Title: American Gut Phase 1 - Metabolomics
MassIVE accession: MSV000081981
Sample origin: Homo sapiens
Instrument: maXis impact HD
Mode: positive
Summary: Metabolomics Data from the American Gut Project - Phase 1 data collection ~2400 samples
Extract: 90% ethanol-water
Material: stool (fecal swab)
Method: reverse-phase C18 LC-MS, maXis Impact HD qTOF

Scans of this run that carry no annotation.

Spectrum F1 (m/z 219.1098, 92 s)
151.1490/16%; 153.0132/10%; 154.9330/11%; 173.9844/9%; 176.9143/11%;
200.9843/13%; 217.1057/100%; 219.1067/38%

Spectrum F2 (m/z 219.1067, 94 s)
145.0191/11%; 148.0575/8%; 178.9436/14%; 191.0193/12%; 196.9589/12%;
197.1288/13%; 217.1028/50%; 219.1070/100%

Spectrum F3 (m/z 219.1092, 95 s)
131.0011/26%; 131.9281/17%; 132.9956/14%; 176.9259/21%; 191.0447/18%;
195.0160/28%; 200.8584/22%; 202.9378/15%; 208.0126/29%; 217.0718/16%;
217.1030/100%; 219.1124/68%

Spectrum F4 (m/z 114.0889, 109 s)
90.9422/10%; 96.0797/9%; 100.9387/9%; 108.9569/4%; 114.0898/100%

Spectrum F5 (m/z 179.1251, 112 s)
115.9730/18%; 117.0113/21%; 119.0443/26%; 119.0813/12%; 120.0479/29%;
134.9869/11%; 152.1002/15%; 160.9043/9%; 179.1251/100%

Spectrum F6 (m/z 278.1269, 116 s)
112.0376/7%; 116.0724/7%; 116.9847/6%; 136.0755/6%; 155.1384/5%;
160.9137/5%; 183.9886/6%; 186.9819/5%; 212.8606/6%; 231.1128/7%;
233.9226/6%; 236.1433/5%; 237.0892/8%; 247.0127/9%; 247.1293/5%;
254.9471/5%; 256.0502/5%; 259.0810/6%; 259.1124/100%; 260.1227/20%;
276.0543/7%; 278.1281/25%

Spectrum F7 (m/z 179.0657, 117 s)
91.0517/100%; 103.0384/72%; 109.0995/49%; 119.0469/95%; 120.9259/58%;
150.0139/35%; 162.0872/39%

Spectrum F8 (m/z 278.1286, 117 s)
119.0453/10%; 140.9538/14%; 149.0882/11%; 154.9657/9%; 161.0858/12%;
201.0421/8%; 202.0708/11%; 203.0805/10%; 213.9177/15%; 218.2700/10%;
236.9412/8%; 251.0825/7%; 255.0519/15%; 259.1146/100%; 260.1148/9%;
272.0408/9%; 278.1252/40%

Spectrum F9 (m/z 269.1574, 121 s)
77.0594/5%; 89.0571/5%; 103.0364/80%; 119.0673/5%; 131.0748/7%;
133.0818/5%; 147.0661/19%; 160.9164/5%; 177.1070/4%; 192.1000/6%;
195.1179/13%; 199.8673/5%; 207.1119/7%; 235.1154/100%; 236.1221/25%;
253.1207/16%; 254.1288/5%; 269.1583/5%

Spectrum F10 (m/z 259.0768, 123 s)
121.0995/8%; 123.1140/14%; 126.9797/10%; 141.9595/10%; 162.9727/10%;
168.1113/13%; 181.0668/14%; 190.9932/11%; 230.2378/12%; 233.0630/12%;
236.9868/11%; 239.0376/13%; 259.0763/100%

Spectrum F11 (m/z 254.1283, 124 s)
85.0615/3%; 89.0570/33%; 103.0377/25%; 107.0711/3%; 131.0635/3%;
133.0833/29%; 147.0622/3%; 207.1257/5%; 235.1287/5%; 239.1458/100%

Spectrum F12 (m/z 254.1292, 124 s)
89.0579/32%; 103.0356/16%; 121.0832/5%; 131.0709/3%; 133.0843/33%;
147.0630/4%; 151.0965/9%; 177.1096/4%; 195.1227/5%; 207.1197/9%;
235.1142/5%; 239.1470/100%

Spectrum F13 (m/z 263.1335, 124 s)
261.1280/100%; 263.1324/37%

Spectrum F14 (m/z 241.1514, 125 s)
89.0581/100%; 90.0610/23%; 91.9853/4%; 92.0737/7%; 108.0802/5%;
131.0828/7%; 133.0838/37%; 134.0675/7%; 134.0866/26%; 135.0472/7%;
136.0893/6%; 137.0431/6%; 152.1008/7%; 173.9561/9%; 177.1096/13%;
178.0795/6%; 178.1152/11%; 179.1187/8%; 181.0506/5%; 196.1237/16%;
239.1473/10%; 241.1499/10%

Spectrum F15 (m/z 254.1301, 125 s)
87.0421/7%; 89.0578/41%; 103.0369/25%; 121.0837/11%; 131.0676/10%;
133.0838/46%; 147.0639/5%; 151.0946/5%; 177.1091/12%; 195.1189/3%;
207.1209/16%; 221.1364/3%; 235.1132/6%; 239.1476/100%

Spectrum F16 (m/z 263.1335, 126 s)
261.1291/100%; 263.1332/25%

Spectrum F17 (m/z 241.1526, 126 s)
88.0498/11%; 89.0582/100%; 90.0613/40%; 91.0639/28%; 131.9768/6%;
133.0833/17%; 134.0879/43%; 135.0875/11%; 151.0312/9%; 151.0611/8%;
151.0935/13%; 152.0984/17%; 177.1086/5%; 178.1153/30%; 178.9935/8%;
195.1155/29%; 196.1205/15%; 201.1829/8%; 216.8975/10%; 223.1187/22%;
239.1465/19%

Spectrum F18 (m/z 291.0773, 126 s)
95.0820/11%; 121.1025/8%; 130.0848/6%; 131.9476/5%; 132.0784/10%;
133.0116/5%; 145.0771/8%; 155.0606/9%; 158.0540/5%; 169.0486/13%;
177.0411/12%; 196.0630/7%; 201.8631/6%; 221.0171/5%; 227.0839/9%;
231.0891/14%; 248.0399/8%; 251.0807/7%; 279.9129/7%; 289.0475/6%;
289.0886/100%

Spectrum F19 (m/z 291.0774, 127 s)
80.0483/5%; 89.0374/7%; 100.9874/6%; 133.0129/6%; 183.0848/5%;
184.0886/6%; 185.1462/5%; 200.0709/5%; 221.0746/6%; 223.0008/8%;
231.0814/15%; 239.0792/6%; 247.0115/6%; 247.0782/5%; 248.9637/5%;
249.0394/7%; 251.0796/5%; 264.9097/6%; 264.9883/7%; 271.9527/8%;
288.2563/6%; 289.0874/100%

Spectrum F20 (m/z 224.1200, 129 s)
79.0518/10%; 89.0573/40%; 93.0671/8%; 97.9662/7%; 117.0507/8%;
123.1164/10%; 133.0836/15%; 134.0914/17%; 149.1264/8%; 156.9772/11%;
161.0754/7%; 165.0510/5%; 166.0550/7%; 177.1089/7%; 195.1197/100%;
195.9697/5%; 197.1224/9%; 206.0752/7%; 206.1126/5%

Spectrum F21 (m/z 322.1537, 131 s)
303.1396/100%; 304.1465/11%; 322.1542/44%

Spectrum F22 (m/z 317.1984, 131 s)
87.0421/100%; 89.0582/10%; 131.0657/13%; 175.0952/53%; 263.1450/72%;
264.1489/14%; 265.1622/4%; 281.1586/15%

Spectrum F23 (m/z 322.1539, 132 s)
303.1389/100%; 304.1403/13%; 322.1537/32%

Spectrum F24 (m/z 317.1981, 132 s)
87.0411/100%; 89.0567/9%; 131.0673/11%; 139.0751/5%; 157.0859/8%;
175.0950/79%; 176.0914/7%; 201.1066/4%; 245.1416/4%; 246.7923/4%;
257.1203/3%; 263.1463/88%; 264.1427/8%; 265.1561/6%; 281.1550/9%;
298.1853/6%

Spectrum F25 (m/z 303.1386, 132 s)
80.9320/7%; 102.0866/4%; 123.0331/4%; 135.0870/5%; 175.0187/6%;
178.1261/6%; 197.1051/4%; 208.8587/8%; 235.1266/5%; 245.8973/5%;
247.0888/11%; 257.1867/8%; 273.0936/4%; 283.0617/7%; 301.1411/15%;
303.1393/100%

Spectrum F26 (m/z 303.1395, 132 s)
84.0783/7%; 134.0921/11%; 155.9796/7%; 187.0587/8%; 199.0713/8%;
218.0239/6%; 235.9905/6%; 244.0332/8%; 273.0847/8%; 283.9197/5%;
301.1729/8%; 303.1374/100%

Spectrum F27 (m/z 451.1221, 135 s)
91.9596/14%; 142.0469/9%; 163.0945/7%; 208.1736/5%; 286.8021/10%;
331.1684/6%; 331.3764/9%; 384.9825/6%; 399.0943/9%; 405.8393/10%;
410.9801/11%; 428.0407/7%; 433.1791/7%; 434.1826/7%; 435.1940/7%;
447.2159/9%; 449.0955/12%; 451.1215/100%

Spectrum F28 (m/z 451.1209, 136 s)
120.0801/11%; 166.0512/8%; 195.0588/6%; 245.0617/6%; 262.8549/6%;
283.1205/8%; 289.8530/10%; 325.0985/6%; 331.1668/11%; 333.1687/7%;
343.1749/9%; 363.1625/6%; 373.0212/7%; 373.0793/7%; 375.0163/7%;
382.1750/8%; 418.3275/9%; 422.2179/7%; 433.0670/7%; 433.1914/8%;
449.2247/6%; 451.1268/100%

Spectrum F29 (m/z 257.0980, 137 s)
101.0595/3%; 124.0345/3%; 140.0632/9%; 175.0676/3%; 195.0584/4%;
196.0909/6%; 215.1030/2%; 239.1465/9%; 257.0967/100%

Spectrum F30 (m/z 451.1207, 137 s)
124.9951/8%; 144.0375/13%; 177.1229/7%; 181.0882/6%; 241.1065/8%;
267.0262/7%; 310.8347/7%; 327.0804/12%; 331.1662/10%; 334.1125/7%;
364.8061/5%; 367.0841/6%; 370.1476/9%; 405.2422/8%; 408.0556/5%;
412.3456/8%; 432.2155/9%; 439.6677/5%; 448.1226/6%; 449.1409/7%;
449.2403/6%; 451.1193/100%

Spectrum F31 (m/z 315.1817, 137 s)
87.0414/11%; 89.0574/11%; 103.0371/100%; 104.0385/8%; 131.0683/8%;
133.0832/25%; 147.0629/23%; 149.0229/4%; 160.1724/5%; 163.0939/6%;
175.0944/6%; 177.1097/13%; 191.0950/10%; 235.1090/4%; 239.1470/23%;
251.1476/8%; 252.1487/5%; 263.1634/7%; 279.1394/49%; 280.1472/9%;
297.1528/96%; 298.1574/24%

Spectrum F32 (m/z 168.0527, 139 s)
84.9558/10%; 86.8880/7%; 91.0178/5%; 94.0648/9%; 100.9893/4%;
104.0271/4%; 105.0280/8%; 110.0317/9%; 115.0034/9%; 117.0383/9%;
124.9913/4%; 126.0397/11%; 134.0256/4%; 143.9928/5%; 148.0552/17%;
151.0908/23%; 168.0533/100%

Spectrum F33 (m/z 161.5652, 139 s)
97.9885/8%; 100.9910/13%; 117.0365/18%; 119.0010/6%; 124.9896/9%;
125.0928/12%; 125.9614/9%; 126.0418/42%; 135.0494/9%; 139.0507/100%;
139.9787/8%; 145.0204/16%; 147.0185/11%; 148.0542/17%; 152.0601/9%

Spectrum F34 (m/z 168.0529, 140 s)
84.9583/7%; 89.0584/6%; 100.9918/3%; 107.0790/4%; 113.0346/6%;
117.0350/4%; 125.9736/3%; 126.0389/12%; 130.0451/4%; 132.9760/4%;
139.0519/10%; 142.9406/3%; 145.0501/4%; 148.0590/4%; 149.0096/4%;
151.0955/10%; 155.0491/5%; 168.0518/100%

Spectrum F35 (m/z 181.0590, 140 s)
115.9760/5%; 118.0257/8%; 136.0352/12%; 140.9424/5%; 147.0577/5%;
154.0459/32%; 161.0592/14%; 163.0543/6%; 174.9822/8%; 181.0579/100%

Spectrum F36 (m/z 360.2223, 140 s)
87.0425/100%; 89.0577/6%; 112.9655/6%; 117.0906/17%; 129.0790/7%;
131.0685/16%; 136.1052/6%; 149.0213/7%; 175.0923/14%; 219.1191/25%;
220.1278/14%; 239.1473/6%; 261.1338/8%; 263.1467/8%; 281.0435/6%;
283.1940/6%; 289.1745/6%; 291.1905/7%; 307.1712/97%; 308.1812/10%;
348.4122/7%; 360.2172/15%

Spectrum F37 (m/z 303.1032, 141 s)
89.0583/8%; 121.0641/3%; 121.0848/4%; 133.0834/4%; 148.0552/3%;
170.1013/3%; 175.0172/4%; 186.0201/5%; 187.0789/3%; 203.0873/4%;
203.1324/3%; 220.8772/3%; 236.0032/3%; 245.0450/5%; 266.1233/6%;
279.0732/3%; 283.1997/3%; 284.1758/22%; 285.1808/3%; 303.1029/100%

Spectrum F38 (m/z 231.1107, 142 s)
86.0923/7%; 97.9854/7%; 102.0534/8%; 128.0444/11%; 129.8527/8%;
143.0695/24%; 146.0409/7%; 146.0591/13%; 154.0631/15%; 156.0767/11%;
157.0821/7%; 157.8412/9%; 158.0717/8%; 158.0947/100%; 159.0975/45%;
168.0784/25%; 188.0685/56%; 194.1200/8%; 211.9735/9%; 214.0877/68%;
215.0795/12%; 231.1122/87%

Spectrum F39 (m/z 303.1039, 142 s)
83.0189/6%; 144.0698/5%; 177.1068/6%; 193.9366/4%; 221.0303/6%;
228.0874/3%; 239.0240/3%; 274.0815/3%; 284.1804/8%; 285.1784/4%;
301.1248/4%; 303.1017/100%

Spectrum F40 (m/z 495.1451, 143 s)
86.0950/8%; 119.0449/9%; 171.0885/10%; 215.0742/10%; 235.1647/8%;
239.0607/11%; 311.1482/8%; 372.1480/8%; 373.0668/7%; 375.1941/14%;
390.9455/7%; 393.7764/7%; 416.1832/9%; 432.1132/11%; 441.2566/8%;
468.2541/12%; 469.9204/9%; 472.7504/7%; 479.2483/7%; 493.1316/7%;
493.1687/8%; 495.1484/100%

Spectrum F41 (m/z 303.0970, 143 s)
134.9939/59%; 137.0552/53%; 156.9952/74%; 170.0804/56%; 187.0558/82%;
194.0724/68%; 209.0493/71%; 213.1150/88%; 228.1041/47%; 229.0382/88%;
230.0399/68%; 233.1257/97%; 259.0778/76%; 283.1172/65%; 284.1752/53%;
285.0168/100%; 285.0883/94%

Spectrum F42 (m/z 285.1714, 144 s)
89.0574/30%; 90.0611/6%; 133.0836/31%; 134.0877/8%; 161.0776/6%;
177.1079/7%; 239.1451/100%; 240.1523/17%; 241.1510/4%; 249.1330/3%;
267.1057/4%; 267.1415/60%; 268.1487/7%

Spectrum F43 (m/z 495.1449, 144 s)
91.0497/5%; 92.0564/4%; 128.0465/4%; 142.9329/3%; 167.1083/3%;
171.1027/4%; 177.0973/4%; 231.1046/5%; 266.1601/3%; 269.0329/5%;
293.0939/3%; 295.0649/4%; 316.1810/4%; 372.1543/4%; 375.1974/17%;
376.1999/8%; 415.1974/4%; 433.0627/6%; 470.1156/4%; 493.1274/7%;
493.1659/7%; 495.1481/100%

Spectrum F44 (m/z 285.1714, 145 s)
89.0575/16%; 90.0632/3%; 117.0513/4%; 133.0844/31%; 151.0941/6%;
161.0782/4%; 177.1073/11%; 205.1067/8%; 239.1463/100%; 240.1451/7%;
267.1432/29%; 268.1481/7%

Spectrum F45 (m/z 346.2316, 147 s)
89.0578/28%; 133.0838/36%; 177.1100/15%; 221.1366/5%; 239.1479/4%;
327.1996/100%; 328.2023/24%; 329.2041/5%; 344.2262/7%

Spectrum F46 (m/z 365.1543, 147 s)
363.1615/100%; 365.1567/48%

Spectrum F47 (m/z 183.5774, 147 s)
97.9697/8%; 113.9617/19%; 123.0778/7%; 126.0394/9%; 127.0051/6%;
139.0501/34%; 141.9574/6%; 145.0128/22%; 152.0573/11%; 156.9629/7%;
161.0126/9%; 161.0641/100%; 161.1715/11%; 163.0255/12%; 166.9545/7%;
177.0440/7%

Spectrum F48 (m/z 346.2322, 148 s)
89.0578/25%; 133.0837/33%; 177.1099/16%; 221.1361/4%; 327.1998/100%;
328.2032/27%; 329.2041/5%; 344.2266/8%

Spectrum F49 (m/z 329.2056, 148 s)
87.0419/3%; 89.0581/88%; 90.0611/6%; 133.0836/100%; 134.0863/8%;
177.1100/40%; 178.1133/6%; 221.1366/8%; 239.1459/10%; 283.1721/9%;
327.1997/98%

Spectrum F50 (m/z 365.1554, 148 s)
305.1570/9%; 363.1608/100%; 365.1549/30%

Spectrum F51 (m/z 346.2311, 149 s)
89.0580/39%; 133.0841/42%; 134.0872/4%; 177.1092/16%; 221.1365/4%;
239.1482/3%; 283.1742/3%; 327.1991/100%; 328.2024/30%; 329.2038/4%;
344.2267/7%

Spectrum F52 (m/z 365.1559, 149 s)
305.1549/11%; 363.1610/100%; 365.1581/11%

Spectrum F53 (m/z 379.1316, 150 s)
248.0961/4%; 277.0983/4%; 319.1283/17%; 320.1364/4%; 335.1571/4%;
360.2400/3%; 377.0930/5%; 377.1405/100%; 379.1358/73%

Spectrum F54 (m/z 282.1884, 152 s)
81.0689/3%; 89.0576/20%; 133.0613/3%; 133.0840/12%; 135.0386/3%;
151.1491/6%; 163.0428/4%; 177.1075/21%; 188.0676/4%; 207.1136/5%;
211.9384/3%; 222.1216/3%; 265.1601/20%; 280.1862/3%; 282.1879/100%

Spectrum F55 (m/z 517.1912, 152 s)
189.1302/8%; 286.9890/11%; 292.0768/7%; 295.1320/7%; 301.0265/7%;
301.0772/10%; 311.1612/7%; 332.7070/8%; 354.1283/7%; 361.2273/7%;
361.7129/7%; 384.2369/7%; 388.1975/7%; 401.8003/8%; 401.8977/10%;
402.0076/6%; 437.2325/100%; 438.2312/34%; 438.2747/8%; 488.2326/9%;
515.2048/15%; 515.2365/11%

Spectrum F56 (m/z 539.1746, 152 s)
138.0875/7%; 146.0790/5%; 163.0707/5%; 168.0776/4%; 173.1301/5%;
216.1375/5%; 239.0791/6%; 261.0041/4%; 299.0725/7%; 318.1705/6%;
392.6752/4%; 412.2274/6%; 419.2290/16%; 437.2395/17%; 439.2452/5%;
454.1210/6%; 459.2150/4%; 467.0230/6%; 518.0741/5%; 523.2472/10%;
537.1740/11%; 539.1750/100%

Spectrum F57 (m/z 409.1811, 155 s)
349.1802/4%; 407.1855/100%; 409.1819/72%

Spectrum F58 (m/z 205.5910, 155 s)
117.0385/11%; 126.0402/7%; 131.0679/6%; 132.0401/7%; 139.0500/74%;
145.0136/51%; 153.1710/6%; 155.0160/5%; 158.1402/7%; 161.0602/74%;
163.0241/31%; 179.0225/6%; 181.0122/6%; 181.0362/11%; 183.0763/100%;
187.0282/7%; 189.0408/15%; 199.0459/5%

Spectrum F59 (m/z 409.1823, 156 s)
349.1826/8%; 407.1879/100%; 409.1833/35%

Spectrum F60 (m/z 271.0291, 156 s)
92.0472/13%; 108.0427/21%; 116.0264/5%; 156.0097/100%; 271.0294/42%

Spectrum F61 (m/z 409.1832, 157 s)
349.1814/13%; 407.1875/100%; 409.1867/11%

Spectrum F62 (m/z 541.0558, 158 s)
108.0410/4%; 156.0094/57%; 271.0299/100%; 272.0320/17%; 273.0251/8%

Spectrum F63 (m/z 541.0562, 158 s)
108.0401/3%; 156.0093/53%; 158.0062/4%; 271.0292/100%; 272.0326/13%;
273.0273/5%; 459.2804/4%
